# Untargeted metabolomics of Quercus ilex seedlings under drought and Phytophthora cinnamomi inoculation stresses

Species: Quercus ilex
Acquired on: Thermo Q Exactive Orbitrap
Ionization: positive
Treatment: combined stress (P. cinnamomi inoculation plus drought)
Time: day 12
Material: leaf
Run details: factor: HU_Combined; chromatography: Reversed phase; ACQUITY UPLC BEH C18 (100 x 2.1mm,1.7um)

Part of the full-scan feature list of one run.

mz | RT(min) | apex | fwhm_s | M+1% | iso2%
369.2969 | 8.72 | 7.9e6 | 2 | 20 | -
337.2343 | 8.72 | 1.5e6 | 3 | 19 | -
135.0800 | 8.73 | 4.8e6 | 1 | - | -
446.2528 | 8.73 | 5.4e6 | 4 | - | -
347.3149 | 8.73 | 1.4e6 | 3 | 29 | -
460.2684 | 8.74 | 5.5e6 | 4 | 29 | 5
458.2526 | 8.74 | 1.7e6 | 3 | 33 | -
783.5001 | 8.74 | 1.6e6 | 3 | 50 | -
329.3044 | 8.74 | 1.4e6 | 4 | 30 | -
846.4407 | 8.74 | 6.6e6 | 3 | 58 | 19
167.0223 | 8.74 | 3.0e6 | 39 | - | -
488.2996 | 8.74 | 1.9e6 | 3 | 36 | -
299.1484 | 8.74 | 1.8e6 | 3 | 20 | -
243.0955 | 8.75 | 1.0e7 | 3 | 25 | -
474.2841 | 8.75 | 9.9e6 | 3 | 29 | 5
119.0851 | 8.75 | 8.0e6 | 3 | 10 | -
135.0800 | 8.75 | 6.6e6 | 2 | 9 | -
499.1629 | 8.75 | 5.4e6 | 3 | 28 | 6
476.2633 | 8.75 | 5.1e6 | 4 | 27 | 5
281.1378 | 8.75 | 4.5e6 | 3 | 17 | -
462.2477 | 8.75 | 2.9e6 | 3 | 27 | -
236.0877 | 8.75 | 2.7e6 | 2 | 17 | -
434.1841 | 8.75 | 2.5e6 | 2 | 68 | -
227.0821 | 8.75 | 2.5e6 | 3 | 29 | -
247.5956 | 8.75 | 2.4e6 | 3 | 34 | -
614.4404 | 8.75 | 1.9e6 | 2 | 36 | -
107.0852 | 8.75 | 1.4e6 | 3 | - | -
483.2479 | 8.75 | 3.6e6 | 4 | 31 | -
867.3699 | 8.75 | 3.5e6 | 3 | 61 | 25
444.2371 | 8.75 | 2.5e6 | 3 | 27 | -
181.0379 | 8.76 | 6.0e6 | 56 | - | -
151.0049 | 8.77 | 5.0e6 | 102 | - | -
644.4507 | 8.77 | 2.3e6 | 2 | 53 | -
141.9583 | 8.77 | 1.7e6 | 45 | - | -
118.9788 | 8.78 | 6.8e6 | 106 | 4 | -
132.9580 | 8.78 | 2.6e6 | 45 | - | -
121.9869 | 8.78 | 1.4e6 | 100 | - | -
144.9805 | 8.78 | 2.0e6 | 73 | - | -
215.0521 | 8.78 | 1.6e6 | 102 | - | -
168.9798 | 8.78 | 1.5e6 | 49 | - | -
174.9752 | 8.79 | 3.0e6 | 100 | - | -
101.0081 | 8.79 | 2.6e6 | 90 | - | -
153.0046 | 8.79 | 2.3e6 | 67 | - | -
143.9587 | 8.79 | 2.0e6 | 101 | - | -
84.9594 | 8.80 | 1.4e7 | 2 | - | -
252.2292 | 8.80 | 7.5e6 | 3 | 17 | -
231.2456 | 8.80 | 2.8e6 | 3 | - | -
817.4329 | 8.80 | 1.8e6 | 3 | 39 | -
365.2655 | 8.80 | 1.5e6 | 7 | 23 | -
419.2395 | 8.81 | 1.9e6 | 3 | 19 | -
177.0066 | 8.81 | 3.2e6 | 66 | - | -
249.1455 | 8.81 | 2.3e6 | 3 | 16 | -
176.9740 | 8.81 | 2.3e6 | 89 | - | -
227.1637 | 8.81 | 1.7e6 | 3 | 12 | -
164.9841 | 8.82 | 6.1e6 | 45 | - | -
166.9845 | 8.82 | 3.6e6 | 60 | - | -
359.2185 | 8.83 | 6.2e6 | 3 | 21 | -
301.2156 | 8.83 | 3.0e6 | 3 | 22 | -
333.2029 | 8.84 | 2.8e6 | 3 | 20 | -
453.3353 | 8.84 | 1.3e7 | 3 | 34 | 6
489.3564 | 8.84 | 5.1e6 | 3 | 33 | 6
471.3459 | 8.84 | 3.6e6 | 3 | 32 | -
635.4141 | 8.84 | 2.9e6 | 2 | 39 | 10
881.4188 | 8.84 | 2.3e6 | 3 | 49 | 15
309.2782 | 8.84 | 2.2e6 | 4 | 23 | -
814.4932 | 8.84 | 2.0e6 | 3 | 48 | 14
291.2676 | 8.84 | 1.9e6 | 4 | 23 | -
468.3285 | 8.84 | 1.5e6 | 2 | - | -
261.1820 | 8.85 | 3.0e6 | 4 | 19 | -
296.2191 | 8.85 | 2.9e6 | 3 | 17 | -
797.4666 | 8.85 | 1.4e6 | 3 | 45 | -
263.1976 | 8.86 | 2.5e6 | 6 | 17 | -
275.2000 | 8.86 | 2.8e6 | 4 | 22 | -
228.2681 | 8.86 | 2.1e6 | 3 | 16 | -
121.0169 | 8.86 | 2.0e6 | 85 | - | -
537.2661 | 8.87 | 4.3e6 | 6 | 28 | -
297.1820 | 8.87 | 4.0e6 | 3 | 20 | -
135.0321 | 8.87 | 4.0e6 | 80 | - | -
291.1561 | 8.88 | 1.5e6 | 3 | 16 | -
102.9700 | 8.88 | 1.8e6 | 100 | - | -
134.9962 | 8.89 | 8.8e6 | 100 | 3 | -
120.9788 | 8.89 | 3.5e6 | 76 | - | -
201.1094 | 8.89 | 1.0e7 | 63 | - | -
172.9785 | 8.89 | 5.1e6 | 94 | - | -
379.2447 | 8.89 | 4.0e6 | 4 | 24 | -
74.0962 | 8.89 | 3.3e6 | 90 | 6 | -
129.9795 | 8.89 | 3.0e6 | 100 | - | -
200.9832 | 8.89 | 2.9e6 | 93 | - | -
90.9764 | 8.89 | 2.6e6 | 54 | - | -
103.0064 | 8.90 | 4.2e6 | 84 | - | -
158.9637 | 8.90 | 3.0e6 | 59 | - | -
130.9873 | 8.90 | 2.8e6 | 102 | - | -
102.1275 | 8.90 | 2.2e6 | 100 | 8 | -
70.9802 | 8.90 | 1.6e6 | 75 | - | -
187.0573 | 8.90 | 9.8e6 | 12 | - | -
185.0416 | 8.90 | 2.0e6 | 98 | - | -
173.9845 | 8.91 | 2.4e6 | 9 | - | -
140.0679 | 8.92 | 1.8e6 | 9 | - | -
165.0604 | 8.92 | 3.8e6 | 84 | - | -
249.1818 | 8.92 | 3.6e6 | 2 | 15 | -
325.2705 | 8.92 | 2.8e6 | 3 | - | -
336.2524 | 8.92 | 1.8e6 | 1 | - | -
221.1167 | 8.93 | 1.3e7 | 2 | 14 | -
294.2058 | 8.93 | 1.1e7 | 2 | 16 | -
203.1061 | 8.93 | 2.4e6 | 2 | - | -
161.0957 | 8.93 | 1.9e6 | 2 | - | -
489.3567 | 8.93 | 7.2e6 | 3 | 30 | -
471.3461 | 8.93 | 5.4e6 | 2 | 29 | -
277.1790 | 8.93 | 3.9e6 | 2 | 16 | -
635.4148 | 8.93 | 3.4e6 | 2 | 40 | -
881.4207 | 8.93 | 3.2e6 | 2 | 42 | 12
539.2823 | 8.93 | 2.3e6 | 2 | - | -
814.4949 | 8.93 | 2.2e6 | 3 | 59 | -
797.4675 | 8.93 | 1.9e6 | 2 | 53 | -
76.0737 | 8.94 | 6.7e6 | 1 | - | -
722.5933 | 8.95 | 5.4e6 | 5 | - | -
308.9649 | 8.95 | 1.7e6 | 5 | - | -
301.7358 | 8.96 | 5.9e6 | 4 | - | -
149.0954 | 8.96 | 2.4e6 | 3 | - | -
135.1033 | 8.96 | 2.2e6 | 5 | - | -
644.5756 | 8.96 | 2.0e6 | 4 | - | -
76.0733 | 8.97 | 1.1e7 | 5 | - | -
76.1991 | 8.97 | 6.6e6 | 4 | - | -
306.8889 | 8.97 | 3.5e6 | 3 | - | -
72.6205 | 8.97 | 2.0e6 | 2 | - | -
212.2367 | 8.98 | 1.4e7 | 5 | 16 | -
306.8931 | 8.98 | 5.6e6 | 2 | - | -
306.8231 | 8.98 | 5.3e6 | 3 | - | -
76.3240 | 8.98 | 4.4e6 | 5 | - | -
415.2117 | 8.98 | 2.9e6 | 4 | - | -
306.8415 | 8.98 | 2.8e6 | 2 | - | -
134.0955 | 8.98 | 8.6e6 | 3 | - | -
437.1929 | 8.98 | 5.2e6 | 3 | - | -
643.5734 | 8.98 | 4.5e6 | 4 | - | -
306.7566 | 8.98 | 1.6e6 | 3 | - | -
306.8177 | 8.99 | 1.8e6 | 3 | - | -
721.5904 | 8.99 | 1.2e7 | 5 | - | -
723.5963 | 8.99 | 1.8e6 | 4 | - | -
673.3950 | 9.00 | 5.8e6 | 3 | 40 | -
214.2525 | 9.00 | 2.1e6 | 5 | - | -
125.9858 | 9.01 | 5.7e6 | 2 | - | -
116.9876 | 9.01 | 2.1e6 | 3 | - | -
116.9886 | 9.01 | 1.6e6 | 2 | - | -
304.2196 | 9.01 | 1.5e6 | 2 | - | -
363.2498 | 9.02 | 2.9e6 | 3 | - | -
249.1817 | 9.02 | 3.1e6 | 2 | - | -
79.0750 | 9.02 | 2.6e6 | 5 | - | -
305.2480 | 9.02 | 2.3e6 | 4 | - | -
76.0736 | 9.03 | 4.4e6 | 2 | - | -
98.9839 | 9.03 | 9.5e6 | 29 | - | -
537.2666 | 9.03 | 1.9e6 | 6 | - | -
275.2005 | 9.04 | 2.6e6 | 3 | - | -
351.2291 | 9.04 | 1.8e6 | 2 | - | -
373.2104 | 9.04 | 1.6e6 | 2 | - | -
671.3753 | 9.04 | 1.4e6 | 3 | 45 | -
293.2108 | 9.04 | 2.7e6 | 4 | - | -
383.2761 | 9.04 | 2.3e6 | 2 | 23 | -
163.9762 | 9.05 | 4.6e6 | 32 | - | -
241.1769 | 9.05 | 3.2e6 | 3 | 16 | -
196.0025 | 9.05 | 3.0e6 | 32 | - | -
183.1350 | 9.05 | 1.4e6 | 3 | - | -
263.1976 | 9.06 | 6.2e6 | 3 | 16 | -
241.2157 | 9.06 | 2.9e6 | 3 | 17 | -
437.1926 | 9.07 | 1.5e6 | 3 | 29 | -
221.1168 | 9.08 | 2.2e6 | 3 | 15 | -
309.2054 | 9.08 | 2.1e6 | 3 | 20 | -
292.2240 | 9.08 | 2.0e6 | 4 | 17 | -
673.3910 | 9.09 | 1.0e7 | 3 | 40 | 10
453.3353 | 9.09 | 2.5e6 | 3 | 31 | -
367.2811 | 9.10 | 2.4e6 | 4 | 23 | -
539.2817 | 9.10 | 2.0e6 | 13 | 28 | -
381.2603 | 9.12 | 1.8e6 | 3 | 23 | -
318.3149 | 9.12 | 1.8e6 | 2 | 22 | -
553.2969 | 9.12 | 1.5e6 | 3 | 31 | -
803.4537 | 9.12 | 1.5e6 | 2 | 48 | 16
335.2186 | 9.12 | 1.6e6 | 6 | 21 | -
129.0543 | 9.12 | 1.5e6 | 31 | - | -
257.1507 | 9.13 | 1.5e6 | 2 | - | -
235.1689 | 9.13 | 8.7e6 | 3 | 15 | -
331.1873 | 9.14 | 1.8e6 | 3 | 23 | -
277.1794 | 9.16 | 1.2e7 | 2 | 17 | -
261.1821 | 9.16 | 2.2e6 | 3 | 16 | -
161.0957 | 9.16 | 2.0e6 | 3 | 14 | -
389.2291 | 9.16 | 1.4e6 | 3 | 21 | -
365.2656 | 9.18 | 1.1e7 | 4 | 22 | 2
307.2626 | 9.18 | 5.1e6 | 4 | 22 | -
289.2521 | 9.18 | 2.6e6 | 3 | 21 | -
118.9787 | 9.19 | 6.1e6 | 30 | - | -
437.1926 | 9.19 | 4.9e6 | 3 | 31 | 4
325.2731 | 9.19 | 2.6e6 | 4 | 23 | -
369.2968 | 9.20 | 3.2e6 | 3 | 21 | -
249.1845 | 9.22 | 2.2e6 | 3 | 18 | -
306.2786 | 9.22 | 1.9e6 | 3 | 20 | -
271.1663 | 9.22 | 1.5e6 | 3 | 19 | -
281.1719 | 9.23 | 1.7e6 | 3 | 19 | -
345.2030 | 9.24 | 9.0e6 | 2 | 20 | -
323.2211 | 9.24 | 4.7e6 | 2 | 20 | -
343.2948 | 9.24 | 4.2e6 | 3 | 21 | -
365.2768 | 9.24 | 3.4e6 | 3 | 19 | -
315.1925 | 9.24 | 1.6e6 | 3 | 20 | -
